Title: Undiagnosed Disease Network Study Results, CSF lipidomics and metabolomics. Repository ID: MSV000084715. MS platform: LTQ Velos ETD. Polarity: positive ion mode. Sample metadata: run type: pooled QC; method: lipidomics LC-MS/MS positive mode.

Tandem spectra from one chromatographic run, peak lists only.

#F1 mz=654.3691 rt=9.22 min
mass | height
---: | ---:
637.3997 | 1.00
636.4553 | 0.07
598.2902 | 0.05
594.3246 | 0.05
596.2585 | 0.04
599.2304 | 0.04
595.3917 | 0.03
569.1548 | 0.03
645.2388 | 0.03
309.1535 | 0.03
283.3245 | 0.03
618.4736 | 0.02
615.8506 | 0.02
611.2595 | 0.02
578.1776 | 0.02

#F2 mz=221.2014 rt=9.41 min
mass | height
---: | ---:
203.1396 | 1.00
175.1402 | 0.29
204.1176 | 0.20
179.1671 | 0.15
163.1831 | 0.11
177.1531 | 0.10
137.1604 | 0.06
109.1286 | 0.06
161.1649 | 0.05
125.0853 | 0.05
159.2095 | 0.03
113.0601 | 0.03
189.1079 | 0.03
151.1009 | 0.03
81.1175 | 0.02
185.0067 | 0.02

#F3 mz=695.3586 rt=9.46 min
mass | height
---: | ---:
184.0565 | 1.00
637.4222 | 0.84
621.4530 | 0.58
677.5172 | 0.57
635.4253 | 0.37
610.3137 | 0.29
607.3660 | 0.27
563.4364 | 0.24
633.6367 | 0.23
456.9101 | 0.21
565.4128 | 0.19
487.2745 | 0.19
423.3754 | 0.18
409.1922 | 0.17
651.6062 | 0.16
467.5734 | 0.16
678.6085 | 0.16
680.3463 | 0.15
686.9493 | 0.14
437.2804 | 0.14
293.2557 | 0.13
639.2938 | 0.13

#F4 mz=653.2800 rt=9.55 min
mass | height
---: | ---:
597.2212 | 1.00
653.2831 | 0.82
541.1583 | 0.32
329.0978 | 0.09
409.0643 | 0.07
385.1604 | 0.04

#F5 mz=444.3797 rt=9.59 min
mass | height
---: | ---:
342.2817 | 1.00
427.2197 | 0.67
426.2337 | 0.32
409.2465 | 0.10
384.2221 | 0.09
370.2567 | 0.06
408.3113 | 0.05
399.1296 | 0.04
386.3228 | 0.04
359.4443 | 0.03
369.1938 | 0.03
310.3305 | 0.03
358.7093 | 0.03
309.2980 | 0.03
257.2528 | 0.03
237.2238 | 0.03
416.0261 | 0.03
385.3792 | 0.03
368.4047 | 0.03
367.1846 | 0.03
380.8663 | 0.02
388.2597 | 0.02

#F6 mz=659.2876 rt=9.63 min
mass | height
---: | ---:
650.9474 | 1.00
641.4128 | 0.69
642.5157 | 0.43
599.2841 | 0.21
651.6968 | 0.19
571.2280 | 0.11
460.4005 | 0.10
615.2988 | 0.10
525.0628 | 0.10
585.4396 | 0.10
600.4948 | 0.09
459.2581 | 0.09
603.3367 | 0.08
583.4813 | 0.07
529.2549 | 0.07
584.7175 | 0.06
601.2292 | 0.06
527.2874 | 0.06
653.2324 | 0.06
577.2516 | 0.05
574.2621 | 0.05
596.1873 | 0.05

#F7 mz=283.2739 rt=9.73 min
mass | height
---: | ---:
240.2690 | 1.00
97.1011 | 0.06
266.2480 | 0.05
111.1170 | 0.05
248.2462 | 0.04
95.0853 | 0.03
109.1013 | 0.03
123.1169 | 0.02

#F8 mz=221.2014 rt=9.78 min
mass | height
---: | ---:
203.1548 | 1.00
161.2086 | 0.27
175.2174 | 0.26
163.1958 | 0.21
179.1622 | 0.17
193.0887 | 0.17
165.1399 | 0.11
204.2542 | 0.11
185.1801 | 0.07
123.1379 | 0.06
133.1106 | 0.05
159.2067 | 0.04
113.1438 | 0.04
177.0038 | 0.04
147.0516 | 0.03
99.0771 | 0.03
139.1305 | 0.02
178.0902 | 0.02
93.0924 | 0.02

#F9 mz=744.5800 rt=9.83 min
mass | height
---: | ---:
727.6142 | 1.00
687.4045 | 0.41
728.7012 | 0.15
726.5645 | 0.06
686.7621 | 0.05
639.6459 | 0.03
357.4061 | 0.03
641.1702 | 0.03
683.6267 | 0.03
685.5103 | 0.03
503.2773 | 0.03
684.8420 | 0.02

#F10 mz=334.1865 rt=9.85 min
mass | height
---: | ---:
317.1683 | 1.00
171.1232 | 0.29
97.0668 | 0.27
109.0903 | 0.27
316.2421 | 0.26
101.0868 | 0.25
169.1479 | 0.24
115.1554 | 0.22
299.1660 | 0.21
113.0090 | 0.20
149.1387 | 0.19
167.0761 | 0.18
123.1147 | 0.17
99.0808 | 0.14
131.0906 | 0.13
257.1420 | 0.12
271.1649 | 0.08
277.0913 | 0.08
155.1903 | 0.08
289.1779 | 0.08
183.2135 | 0.07
141.1105 | 0.07

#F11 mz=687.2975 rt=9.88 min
mass | height
---: | ---:
631.2367 | 1.00
575.1740 | 0.79
387.1498 | 0.67
331.0867 | 0.23
687.2995 | 0.23
198.9926 | 0.20
519.1111 | 0.15
239.0472 | 0.02

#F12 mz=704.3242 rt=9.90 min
mass | height
---: | ---:
695.3166 | 1.00
687.2837 | 0.77
696.1139 | 0.18
648.3188 | 0.10
569.1581 | 0.07
561.4107 | 0.03
673.3057 | 0.02
273.9445 | 0.02
356.0896 | 0.02
651.3047 | 0.02

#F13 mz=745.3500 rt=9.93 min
mass | height
---: | ---:
687.2941 | 1.00
727.5975 | 0.22
728.6305 | 0.14
726.9083 | 0.04
184.0754 | 0.03
560.4731 | 0.03
684.9140 | 0.02
685.6022 | 0.02
657.5541 | 0.02

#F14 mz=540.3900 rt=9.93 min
mass | height
---: | ---:
184.0736 | 1.00
185.0772 | 0.40
104.1070 | 0.40
186.0780 | 0.27
540.3944 | 0.18
105.1103 | 0.12
522.3835 | 0.11
357.3292 | 0.02

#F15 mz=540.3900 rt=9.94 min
mass | height
---: | ---:
522.4503 | 1.00
521.5072 | 0.64
184.0858 | 0.27
185.0586 | 0.09
186.1391 | 0.04
520.4858 | 0.04
523.4094 | 0.03

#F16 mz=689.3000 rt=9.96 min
mass | height
---: | ---:
633.2346 | 1.00
577.1714 | 0.77
389.1468 | 0.58
632.2394 | 0.25
689.2975 | 0.22
576.1771 | 0.22
333.0838 | 0.21
200.9896 | 0.17
388.1532 | 0.15
521.1086 | 0.13
387.1498 | 0.11
198.9925 | 0.09
331.0867 | 0.06
332.0895 | 0.05
520.1124 | 0.04
575.1736 | 0.04
631.2333 | 0.03
147.1170 | 0.02
239.0473 | 0.02

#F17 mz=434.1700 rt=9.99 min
mass | height
---: | ---:
385.1111 | 1.00
417.0717 | 0.38
237.0688 | 0.25

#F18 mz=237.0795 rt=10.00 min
mass | height
---: | ---:
219.2013 | 1.00
201.1868 | 0.14
177.2261 | 0.13
218.1658 | 0.10
175.1817 | 0.09
195.1344 | 0.08
191.1996 | 0.08
105.0424 | 0.07
123.0607 | 0.07
138.1698 | 0.06
147.1883 | 0.06
109.1140 | 0.05
220.1363 | 0.05
139.1432 | 0.04
172.9650 | 0.04
165.0833 | 0.04
95.1001 | 0.04
197.0402 | 0.03
181.1258 | 0.03
214.1461 | 0.03
151.1575 | 0.03
133.1511 | 0.03

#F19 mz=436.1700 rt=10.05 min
mass | height
---: | ---:
387.0860 | 1.00
419.1407 | 0.28
418.4738 | 0.14
239.0572 | 0.13
237.1082 | 0.10
386.1863 | 0.04
417.3507 | 0.03
238.1161 | 0.02

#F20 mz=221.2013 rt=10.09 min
mass | height
---: | ---:
203.1980 | 1.00
163.1950 | 0.25
175.2006 | 0.23
193.2486 | 0.15
179.2154 | 0.14
204.2087 | 0.14
165.1319 | 0.11
125.1551 | 0.09
109.0658 | 0.08
137.1740 | 0.07
192.1396 | 0.06
151.1952 | 0.06
81.0474 | 0.06
177.2051 | 0.05
149.1271 | 0.03
178.1819 | 0.03
145.1049 | 0.03
159.0937 | 0.02
94.0798 | 0.02

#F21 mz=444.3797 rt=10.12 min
mass | height
---: | ---:
427.2771 | 1.00
340.9617 | 0.31
426.2188 | 0.29
384.2238 | 0.17
409.3277 | 0.15
359.1541 | 0.12
367.4354 | 0.11
386.2603 | 0.09
325.3851 | 0.08
408.6668 | 0.07
257.1879 | 0.06
385.2479 | 0.06
360.1648 | 0.05
237.2107 | 0.05
311.1689 | 0.05
323.0687 | 0.05
285.2545 | 0.04
341.9307 | 0.04
339.1684 | 0.04
125.0810 | 0.04
356.2366 | 0.04
284.3251 | 0.04

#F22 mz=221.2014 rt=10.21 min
mass | height
---: | ---:
175.1642 | 1.00
161.1877 | 0.85
204.1275 | 0.64
81.0881 | 0.49
163.1408 | 0.38
193.1876 | 0.37
177.2193 | 0.33
165.2005 | 0.28
192.2310 | 0.24
123.1402 | 0.23
109.0759 | 0.19
162.1022 | 0.14
178.0651 | 0.13
113.1110 | 0.12
111.1003 | 0.09
219.1190 | 0.09
105.1343 | 0.08
135.0987 | 0.08
147.1883 | 0.08
173.0974 | 0.08

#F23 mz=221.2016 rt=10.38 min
mass | height
---: | ---:
203.1653 | 1.00
161.1672 | 0.24
163.0937 | 0.19
193.2358 | 0.18
179.2092 | 0.16
204.1490 | 0.11
177.1358 | 0.08
133.1106 | 0.08
165.1233 | 0.07
124.9956 | 0.06
137.0408 | 0.06
180.0182 | 0.05
111.1359 | 0.05
147.0878 | 0.05
162.1028 | 0.02
127.1458 | 0.02

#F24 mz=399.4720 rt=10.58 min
mass | height
---: | ---:
299.2012 | 1.00
381.2888 | 0.31
199.1609 | 0.13
311.1432 | 0.12
255.2166 | 0.11
376.4256 | 0.10
339.2458 | 0.10
267.1878 | 0.10
353.2763 | 0.06
382.3738 | 0.06
363.2943 | 0.06
300.1188 | 0.05
341.3596 | 0.05
343.3769 | 0.05
283.2608 | 0.05
355.0952 | 0.04
325.3716 | 0.04
195.1890 | 0.04
296.2975 | 0.04
281.1486 | 0.04
251.2314 | 0.04
287.2027 | 0.03

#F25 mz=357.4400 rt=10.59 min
mass | height
---: | ---:
339.2993 | 1.00

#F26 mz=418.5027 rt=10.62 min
mass | height
---: | ---:
376.4561 | 1.00
377.4595 | 0.26
357.4400 | 0.13
375.4489 | 0.04
117.0772 | 0.03
358.3548 | 0.02

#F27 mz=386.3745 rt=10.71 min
mass | height
---: | ---:
369.1808 | 1.00
327.2808 | 0.43
368.2065 | 0.36
331.1890 | 0.29
255.1929 | 0.23
351.1111 | 0.17
326.2180 | 0.16
298.1752 | 0.09
341.2674 | 0.09
253.2689 | 0.09
252.1790 | 0.08
325.2632 | 0.07
329.1461 | 0.07
342.1200 | 0.07
301.1139 | 0.07
120.1281 | 0.06
169.1931 | 0.06
197.2351 | 0.06
149.0956 | 0.05
266.1112 | 0.05
345.4194 | 0.05
188.1809 | 0.05

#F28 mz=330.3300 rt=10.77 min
mass | height
---: | ---:
330.3303 | 1.00
186.0583 | 0.75
313.3015 | 0.55
145.1048 | 0.51
312.2947 | 0.14
258.0969 | 0.09

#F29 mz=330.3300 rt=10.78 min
mass | height
---: | ---:
312.3722 | 1.00
313.3579 | 0.93
311.3622 | 0.10

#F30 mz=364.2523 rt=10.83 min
mass | height
---: | ---:
323.2256 | 1.00
203.0532 | 0.92
99.0440 | 0.65
185.0424 | 0.63
110.0422 | 0.52
346.2012 | 0.46
294.0854 | 0.45
123.0805 | 0.44
203.8511 | 0.41
284.7781 | 0.40
225.9558 | 0.38
248.1527 | 0.35
101.9082 | 0.33
159.2081 | 0.32
139.0544 | 0.31

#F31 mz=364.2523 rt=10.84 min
mass | height
---: | ---:
323.2224 | 1.00
347.1822 | 0.29
346.3075 | 0.29
329.2101 | 0.10
341.2271 | 0.09
277.2585 | 0.08
305.2496 | 0.06
345.3814 | 0.06
99.0322 | 0.05
203.2027 | 0.04
248.2359 | 0.04
157.1497 | 0.04
155.0999 | 0.04
123.0532 | 0.04
237.2217 | 0.04
301.2152 | 0.04
307.1508 | 0.03
303.3476 | 0.03
195.1926 | 0.03
251.1251 | 0.03
306.3327 | 0.03
320.3765 | 0.03

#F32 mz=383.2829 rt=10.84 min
mass | height
---: | ---:
323.2260 | 1.00
324.2295 | 0.39
341.2367 | 0.22
342.2401 | 0.08

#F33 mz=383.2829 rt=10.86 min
mass | height
---: | ---:
323.2735 | 1.00
324.2523 | 0.31
341.2014 | 0.06
365.2718 | 0.05
342.2853 | 0.02

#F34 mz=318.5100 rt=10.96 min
mass | height
---: | ---:
301.3718 | 1.00
157.1716 | 0.56
138.1562 | 0.55
262.2695 | 0.45
135.0855 | 0.39
233.1585 | 0.31

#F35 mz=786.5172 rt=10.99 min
mass | height
---: | ---:
786.5192 | 1.00
769.5925 | 0.18
768.4171 | 0.11
636.4984 | 0.09
728.8357 | 0.08
726.3790 | 0.08
701.4615 | 0.08
727.5000 | 0.07
731.0338 | 0.07
698.5185 | 0.05
729.9763 | 0.05
568.4065 | 0.05
700.6921 | 0.05
702.2369 | 0.04
311.3524 | 0.04
742.5172 | 0.04
350.2557 | 0.03
635.2015 | 0.03
656.3915 | 0.03
483.5023 | 0.03
704.8065 | 0.03
445.0469 | 0.02

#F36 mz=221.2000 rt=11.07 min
mass | height
---: | ---:
203.1178 | 1.00
161.1609 | 0.16
179.2135 | 0.15
165.1795 | 0.13
125.0640 | 0.13
204.1779 | 0.11
193.1469 | 0.10
109.1248 | 0.09
164.1563 | 0.06
113.0595 | 0.06
82.9603 | 0.05
133.1563 | 0.05
137.1470 | 0.05
159.1685 | 0.05
162.1019 | 0.04
122.1334 | 0.02

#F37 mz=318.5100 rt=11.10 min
mass | height
---: | ---:
301.2174 | 1.00
300.1177 | 0.43
169.1499 | 0.27
255.2863 | 0.26
157.1973 | 0.24
183.2003 | 0.21
124.1001 | 0.20
256.0296 | 0.19
234.2606 | 0.15
260.8911 | 0.15
260.1604 | 0.13
150.1974 | 0.12
115.0785 | 0.11
101.1189 | 0.11
176.1439 | 0.11
282.3106 | 0.10
185.1368 | 0.10
137.1226 | 0.09
96.0374 | 0.08
193.0327 | 0.08

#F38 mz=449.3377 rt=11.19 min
mass | height
---: | ---:
431.2520 | 1.00
389.2314 | 0.34
432.1990 | 0.33
391.2996 | 0.25
165.0115 | 0.22
183.0617 | 0.15
127.0582 | 0.14
361.2123 | 0.14
291.2438 | 0.13
405.1859 | 0.13
413.3194 | 0.13
141.1623 | 0.12
181.1132 | 0.12
169.1562 | 0.11
334.9951 | 0.09
403.2771 | 0.09
390.1937 | 0.09
414.3177 | 0.08
407.1988 | 0.08
365.0457 | 0.08
347.3823 | 0.08
142.1701 | 0.06

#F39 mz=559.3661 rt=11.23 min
mass | height
---: | ---:
541.4532 | 1.00
542.5648 | 0.26
499.2076 | 0.22
503.2436 | 0.16
523.4097 | 0.13
485.3237 | 0.12
501.3041 | 0.09
427.2342 | 0.08
343.0724 | 0.07
477.4524 | 0.05
311.3138 | 0.05
515.0785 | 0.05
447.2042 | 0.05
210.9069 | 0.04
547.4315 | 0.04
475.1053 | 0.04
255.1914 | 0.04
327.3266 | 0.03
474.3191 | 0.03
222.2615 | 0.03
161.1266 | 0.03
367.1129 | 0.03

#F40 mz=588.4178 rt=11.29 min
mass | height
---: | ---:
571.4040 | 1.00
570.4177 | 0.73
528.6190 | 0.55
553.3491 | 0.37
503.0733 | 0.34
529.6710 | 0.28
501.2815 | 0.27
569.6119 | 0.25
552.4437 | 0.22
525.1868 | 0.20
530.3498 | 0.18
503.8591 | 0.17
511.4306 | 0.16
543.6879 | 0.15
551.4161 | 0.14
439.2951 | 0.14
560.7578 | 0.13
544.5428 | 0.12
507.4002 | 0.12
344.1939 | 0.11
467.2260 | 0.10
457.3084 | 0.10

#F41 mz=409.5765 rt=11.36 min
mass | height
---: | ---:
109.1312 | 1.00
376.6698 | 0.41
108.1274 | 0.06
348.6970 | 0.06
390.7184 | 0.03
110.0801 | 0.02

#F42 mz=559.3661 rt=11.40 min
mass | height
---: | ---:
503.2405 | 1.00
541.2313 | 0.12
542.3743 | 0.07
499.2890 | 0.05
429.1991 | 0.03
504.2595 | 0.03
500.7457 | 0.02
474.3928 | 0.02

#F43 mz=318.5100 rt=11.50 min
mass | height
---: | ---:
301.2682 | 1.00
157.0801 | 0.47
99.0724 | 0.25
300.2681 | 0.24
283.2745 | 0.13
169.2007 | 0.13
243.1352 | 0.12
143.1549 | 0.07
263.0695 | 0.06
159.2093 | 0.06
155.1691 | 0.06
109.0801 | 0.04
240.9562 | 0.04
259.0951 | 0.04
125.0985 | 0.04
258.2728 | 0.04
205.1032 | 0.04
165.2051 | 0.04
274.9106 | 0.04
260.1647 | 0.03
187.2287 | 0.03
219.1730 | 0.03

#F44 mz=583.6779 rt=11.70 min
mass | height
---: | ---:
565.3253 | 1.00
525.3640 | 0.88
523.2911 | 0.73
566.3748 | 0.62
219.1455 | 0.52
547.2000 | 0.50
524.4767 | 0.41
453.2416 | 0.29
548.2097 | 0.28
311.1530 | 0.27
455.2061 | 0.27
521.0539 | 0.24
497.9861 | 0.23
553.3721 | 0.21
538.8444 | 0.21
495.2483 | 0.21
551.3617 | 0.17
509.2699 | 0.16
381.2207 | 0.16
483.0392 | 0.16
493.5381 | 0.14
567.1838 | 0.14

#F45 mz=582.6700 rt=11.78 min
mass | height
---: | ---:
565.4274 | 1.00
564.3843 | 0.51
523.3209 | 0.44
524.3733 | 0.41
526.2335 | 0.25
539.2241 | 0.24
495.2779 | 0.23
522.4606 | 0.19
525.2835 | 0.18
453.3106 | 0.14
547.2089 | 0.14
527.2496 | 0.13
423.3423 | 0.11
497.1685 | 0.11
566.3481 | 0.10
481.1807 | 0.10
498.1425 | 0.10
518.8207 | 0.10
501.3500 | 0.10
546.2723 | 0.09
395.0685 | 0.09
551.3903 | 0.09

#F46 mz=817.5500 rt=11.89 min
mass | height
---: | ---:
632.3466 | 1.00
576.2861 | 0.65
688.4219 | 0.24
631.6733 | 0.13
219.1630 | 0.08
575.5490 | 0.05
687.7664 | 0.05
632.9507 | 0.03

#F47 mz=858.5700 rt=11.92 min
mass | height
---: | ---:
858.5691 | 1.00
802.5710 | 0.65
781.5044 | 0.63
721.5779 | 0.31
840.7277 | 0.26
839.6763 | 0.24
801.7383 | 0.20
773.2081 | 0.19
798.5938 | 0.18
601.6102 | 0.16
507.3900 | 0.15
815.1574 | 0.14
822.4701 | 0.14
523.3985 | 0.13
820.1255 | 0.13
587.1495 | 0.13
800.5813 | 0.13
661.5801 | 0.12
849.2706 | 0.12
708.3376 | 0.11
640.2737 | 0.11
782.3936 | 0.11

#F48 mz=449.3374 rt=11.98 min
mass | height
---: | ---:
431.3112 | 1.00
389.2767 | 0.29
432.2067 | 0.18
391.1335 | 0.13
393.2522 | 0.13
289.2309 | 0.11
291.2591 | 0.10
361.2217 | 0.09
413.3152 | 0.09
405.0875 | 0.08
365.1410 | 0.08
390.1729 | 0.08
290.2249 | 0.07
142.1326 | 0.07
403.2935 | 0.06
414.3997 | 0.05
319.2351 | 0.05
329.2207 | 0.05
364.3892 | 0.05
349.2475 | 0.05
308.1393 | 0.05
375.3391 | 0.05

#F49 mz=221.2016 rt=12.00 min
mass | height
---: | ---:
203.1534 | 1.00
175.1920 | 0.32
163.1848 | 0.28
179.1594 | 0.27
161.1195 | 0.22
204.2415 | 0.16
151.1429 | 0.13
193.2462 | 0.13
185.2062 | 0.10
109.1493 | 0.07
123.1190 | 0.07
119.0984 | 0.05
177.1400 | 0.04
173.1978 | 0.04
149.0962 | 0.04
125.1078 | 0.03

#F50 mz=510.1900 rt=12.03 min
mass | height
---: | ---:
461.1370 | 1.00
237.0756 | 0.14
239.0833 | 0.13
460.3407 | 0.06
238.1692 | 0.05

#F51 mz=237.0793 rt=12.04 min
mass | height
---: | ---:
219.0934 | 1.00
191.0922 | 0.13
220.2405 | 0.12
177.2039 | 0.06
195.1050 | 0.06
152.1940 | 0.06
209.0168 | 0.05
149.0940 | 0.04
105.1314 | 0.04
111.0898 | 0.03
153.1511 | 0.03
125.1109 | 0.03
159.1388 | 0.03
135.1753 | 0.03
166.1174 | 0.03
163.1955 | 0.03
161.1921 | 0.02
57.0775 | 0.02
207.2509 | 0.02

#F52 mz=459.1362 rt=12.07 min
mass | height
---: | ---:
237.0800 | 1.00
163.0609 | 0.18
221.0849 | 0.11
355.0707 | 0.10
281.0518 | 0.06
149.0452 | 0.04
285.0104 | 0.04
402.2281 | 0.04
299.0620 | 0.04
181.0716 | 0.03
239.0957 | 0.03

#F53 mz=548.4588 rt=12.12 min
mass | height
---: | ---:
531.4067 | 1.00
530.4288 | 0.92
463.0449 | 0.37
488.2506 | 0.32
489.1236 | 0.29
513.3223 | 0.28
505.1479 | 0.23
461.1448 | 0.16
398.2583 | 0.15
418.3163 | 0.15
490.2014 | 0.14
516.5211 | 0.14
471.3543 | 0.13
539.9454 | 0.13
491.1228 | 0.12
512.3836 | 0.12
413.1696 | 0.10
475.0637 | 0.10
529.6873 | 0.09
460.1372 | 0.09
473.1852 | 0.09
432.1844 | 0.09

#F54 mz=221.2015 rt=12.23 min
mass | height
---: | ---:
203.0951 | 1.00
161.0489 | 0.35
163.1183 | 0.26
175.1396 | 0.24
204.0849 | 0.21
125.1640 | 0.15
165.1339 | 0.13
109.1163 | 0.10
133.0801 | 0.09
193.1331 | 0.08
159.1752 | 0.07
113.1184 | 0.06
147.1528 | 0.05
162.0481 | 0.04
151.1692 | 0.04
111.0715 | 0.04
185.2133 | 0.03

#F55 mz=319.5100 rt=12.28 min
mass | height
---: | ---:
301.2725 | 1.00
123.1117 | 0.11
95.0920 | 0.10
263.2368 | 0.09
137.1796 | 0.08
135.1465 | 0.08
151.1369 | 0.08
249.2492 | 0.07
302.2883 | 0.07
221.1864 | 0.06
149.1147 | 0.06
205.1431 | 0.06
121.0973 | 0.06
235.2395 | 0.06
175.2188 | 0.05
193.1633 | 0.05
163.1592 | 0.05
261.2590 | 0.04
273.2676 | 0.03
177.1454 | 0.03
287.2618 | 0.03
259.1287 | 0.03

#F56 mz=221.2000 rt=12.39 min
mass | height
---: | ---:
203.1296 | 1.00
161.1851 | 0.39
163.0972 | 0.29
204.1188 | 0.20
175.1969 | 0.20
165.2070 | 0.20
133.1773 | 0.18
193.2272 | 0.13
179.1057 | 0.12
123.0362 | 0.09
177.1576 | 0.09
125.0869 | 0.09
121.1613 | 0.07
109.1432 | 0.07
173.1930 | 0.05
151.1467 | 0.05
113.1483 | 0.05
111.1135 | 0.04
150.1593 | 0.04
97.1294 | 0.03
189.1842 | 0.03
149.1536 | 0.03

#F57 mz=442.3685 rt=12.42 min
mass | height
---: | ---:
424.3426 | 1.00
369.0847 | 0.87
425.2699 | 0.77
313.2083 | 0.37
382.2644 | 0.26
357.2025 | 0.25
383.1512 | 0.23
384.4247 | 0.16
406.3383 | 0.13
257.2447 | 0.12
407.3045 | 0.10
387.2561 | 0.09
311.1407 | 0.09
399.3391 | 0.09
397.3359 | 0.09
385.2307 | 0.08
396.3650 | 0.08
312.3355 | 0.08
427.9808 | 0.07
330.3658 | 0.06
358.1663 | 0.06
365.2280 | 0.06

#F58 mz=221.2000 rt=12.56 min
mass | height
---: | ---:
203.1467 | 1.00
175.1449 | 0.27
193.1873 | 0.21
163.2045 | 0.16
177.2297 | 0.12
179.0941 | 0.11
151.1649 | 0.09
204.2014 | 0.08
165.0543 | 0.07
125.0823 | 0.07
133.1721 | 0.06
111.1161 | 0.06
137.1157 | 0.05
149.1642 | 0.04
123.0981 | 0.03
159.1355 | 0.03
205.2568 | 0.03
113.1017 | 0.03
191.1930 | 0.02

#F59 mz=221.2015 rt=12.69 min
mass | height
---: | ---:
203.1530 | 1.00
161.1264 | 0.24
179.0803 | 0.17
204.1486 | 0.14
165.1647 | 0.11
164.2117 | 0.09
177.1933 | 0.08
161.9972 | 0.07
133.1503 | 0.06
113.0614 | 0.06
125.1235 | 0.05
123.0794 | 0.04
137.0767 | 0.03
219.2088 | 0.03
63.0063 | 0.03

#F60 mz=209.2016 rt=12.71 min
mass | height
---: | ---:
191.1579 | 1.00
149.0396 | 0.43
182.2093 | 0.35
167.1314 | 0.32
152.1045 | 0.24
139.0912 | 0.23
192.2179 | 0.14
150.9547 | 0.12
153.1501 | 0.10
163.2087 | 0.09
135.1602 | 0.08
113.1294 | 0.08
177.1199 | 0.06
165.2160 | 0.03
147.1829 | 0.03
125.0480 | 0.02
127.1310 | 0.02

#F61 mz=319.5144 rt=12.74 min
mass | height
---: | ---:
301.2918 | 1.00
302.2142 | 0.24
263.2884 | 0.11
261.2547 | 0.10
259.1434 | 0.09
109.1412 | 0.08
219.2693 | 0.08
81.1110 | 0.07
111.0734 | 0.07
235.0420 | 0.07
283.2664 | 0.07
193.2434 | 0.06
303.1806 | 0.06
203.1013 | 0.06
221.2685 | 0.05
277.2885 | 0.05
157.1100 | 0.05
179.1369 | 0.04
274.9271 | 0.04
147.1783 | 0.04
284.2869 | 0.03
169.1837 | 0.03

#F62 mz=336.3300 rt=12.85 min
mass | height
---: | ---:
319.2997 | 1.00
301.3025 | 0.37
240.1967 | 0.05
226.1768 | 0.05
184.1880 | 0.04
212.1683 | 0.04
280.2294 | 0.04
198.2502 | 0.04
254.1861 | 0.04
252.2257 | 0.03
266.1989 | 0.03
221.2587 | 0.03
170.1717 | 0.03
238.2168 | 0.03
235.2485 | 0.03
156.1159 | 0.02
224.1927 | 0.02

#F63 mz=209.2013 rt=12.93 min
mass | height
---: | ---:
191.1427 | 1.00
149.0718 | 0.46
182.2085 | 0.43
167.0929 | 0.30
139.1521 | 0.24
163.1146 | 0.13
151.0645 | 0.11
181.1977 | 0.06
121.1162 | 0.05
137.1445 | 0.04
123.1372 | 0.04
109.1215 | 0.04
177.1776 | 0.03
133.1290 | 0.03
147.1098 | 0.03
